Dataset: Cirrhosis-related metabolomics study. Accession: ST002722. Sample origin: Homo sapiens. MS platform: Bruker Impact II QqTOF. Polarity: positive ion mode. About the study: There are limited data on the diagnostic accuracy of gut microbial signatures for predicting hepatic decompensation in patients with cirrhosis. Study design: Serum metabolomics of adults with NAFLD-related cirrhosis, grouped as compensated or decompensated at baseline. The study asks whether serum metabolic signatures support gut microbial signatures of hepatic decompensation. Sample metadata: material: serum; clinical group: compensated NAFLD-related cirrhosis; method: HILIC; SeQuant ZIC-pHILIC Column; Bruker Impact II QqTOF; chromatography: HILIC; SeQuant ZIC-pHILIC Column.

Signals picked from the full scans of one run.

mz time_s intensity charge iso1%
152.087 1972 6.4e2 - -
344.235 1972 6.9e2 - -
723.948 1972 4.6e2 - -
296.125 1974 6.3e2 - -
159.071 1975 9.7e2 - -
153.071 1975 6.2e2 - -
251.993 1975 5.0e2 - -
419.323 1978 5.1e2 - -
297.251 1978 5.0e2 - -
119.092 1980 7.9e2 - -
340.042 1980 7.8e2 - -
113.076 1980 6.2e2 - -
133.109 1980 5.8e2 - -
181.077 1980 5.5e2 - -
251.191 1983 5.9e2 - -
150.097 1983 5.7e2 - -
132.070 1983 4.4e2 - -
239.155 1984 6.7e2 - -
128.087 1986 6.5e2 - -
91.059 1986 7.3e2 - -
110.065 1986 7.0e2 - -
211.176 1986 5.0e2 - -
229.207 1988 5.2e2 - -
200.171 1988 4.8e2 - -
147.119 1990 5.3e2 - -
141.119 1991 8.2e2 - -
115.075 1992 8.6e2 - -
696.935 1992 4.8e2 - -
376.349 1993 8.1e2 - -
664.469 1994 7.3e2 - -
73.068 1994 6.0e2 - -
311.303 1994 3.7e2 - -
181.079 1995 5.4e2 - -
419.326 1996 6.0e2 - -
682.495 1997 5.9e2 - -
348.318 2000 4.9e2 - -
251.997 2001 5.5e2 - -
229.205 2001 5.2e2 - -
664.462 2002 6.0e2 - -
244.196 2002 5.2e2 - -
128.031 2004 4.2e2 - -
282.107 2005 1.3e3 - -
166.101 2007 6.0e2 - -
129.107 2007 5.4e2 - -
128.086 2007 6.7e2 - -
426.220 2007 4.3e2 - -
345.213 2007 8.2e2 - -
89.075 2007 4.1e2 - -
388.264 2007 3.6e2 - -
227.180 2009 6.9e2 - -
561.318 2009 5.2e2 - -
628.384 2010 8.3e2 - -
339.351 2010 7.7e2 - -
181.077 2010 6.2e2 - -
419.323 2011 6.3e2 - -
329.218 2011 8.2e2 - -
153.071 2014 7.4e2 - -
211.176 2014 6.2e2 - -
229.205 2016 6.0e2 - -
159.071 2019 7.7e2 - -
723.945 2019 5.3e2 - -
758.578 2021 4.2e2 - -
200.172 2022 5.3e2 - -
330.217 2022 4.4e2 - -
162.081 2023 4.1e2 - -
347.206 2023 7.0e2 - -
388.262 2023 6.2e2 - -
251.191 2025 7.4e2 - -
628.379 2026 7.9e2 - -
347.202 2026 7.5e2 - -
682.495 2026 6.3e2 - -
297.287 2026 4.3e2 - -
137.075 2029 5.9e2 - -
128.031 2030 7.1e2 - -
168.077 2030 6.6e2 - -
133.110 2030 7.6e2 - -
128.088 2030 6.1e2 - -
163.139 2030 6.0e2 - -
419.325 2033 5.5e2 - -
528.281 2034 4.8e2 - -
227.181 2034 4.3e2 - -
348.319 2035 7.1e2 - -
155.111 2035 4.7e2 - -
211.176 2035 9.2e2 - -
368.074 2038 1.1e3 - -
119.093 2038 7.6e2 - -
73.069 2038 6.7e2 - -
200.171 2038 4.8e2 - -
391.290 2038 5.5e2 - -
89.075 2038 4.5e2 - -
433.249 2044 1.0e3 - -
126.071 2044 5.0e2 - -
113.075 2044 5.8e2 - -
432.286 2044 3.6e2 - -
723.949 2045 4.8e2 - -
152.088 2047 8.3e2 - -
664.467 2047 7.8e2 - -
347.205 2047 7.1e2 - -
420.338 2050 9.9e2 - -
102.132 2050 7.7e2 - -
129.107 2050 4.0e2 - -
251.995 2051 7.9e2 - -
364.054 2052 7.8e2 - -
283.271 2054 5.1e2 - -
123.087 2055 5.7e2 - -
244.198 2055 5.4e2 - -
101.064 2056 6.9e2 - -
229.205 2056 6.8e2 - -
696.935 2056 4.8e2 - -
330.218 2056 4.4e2 - -
297.286 2057 5.5e2 - -
528.282 2057 5.2e2 - -
163.081 2060 4.1e2 - -
128.087 2060 5.3e2 - -
419.324 2062 5.7e2 - -
159.071 2063 6.5e2 - -
137.076 2064 6.6e2 - -
132.071 2064 6.3e2 - -
297.249 2064 5.7e2 - -
113.076 2066 5.5e2 - -
166.103 2067 9.1e2 - -
345.214 2067 8.3e2 - -
347.206 2068 6.7e2 - -
561.320 2068 4.7e2 - -
168.078 2071 7.1e2 - -
368.072 2073 8.4e2 - -
129.070 2073 4.2e2 - -
282.286 2073 4.0e2 - -
168.078 2074 7.1e2 - -
89.075 2074 6.0e2 - -
344.235 2075 6.8e2 - -
128.031 2077 6.0e2 - -
682.500 2077 5.9e2 - -
309.236 2080 4.3e2 - -
229.205 2080 6.1e2 - -
391.294 2082 6.1e2 - -
664.467 2084 7.5e2 - -
128.087 2084 7.4e2 - -
388.261 2084 6.0e2 - -
251.996 2084 5.6e2 - -
123.086 2084 5.2e2 - -
211.176 2084 5.2e2 - -
561.322 2084 4.8e2 - -
140.086 2084 4.7e2 - -
696.935 2086 6.3e2 - -
347.205 2087 8.0e2 - -
163.081 2087 4.4e2 - -
89.074 2089 5.8e2 - -
168.077 2089 7.4e2 - -
211.176 2089 6.0e2 - -
89.064 2092 8.7e2 - -
528.282 2092 4.6e2 - -
126.073 2094 5.2e2 - -
159.071 2097 4.5e2 - -
134.087 2097 3.6e2 - -
163.138 2098 4.1e2 - -
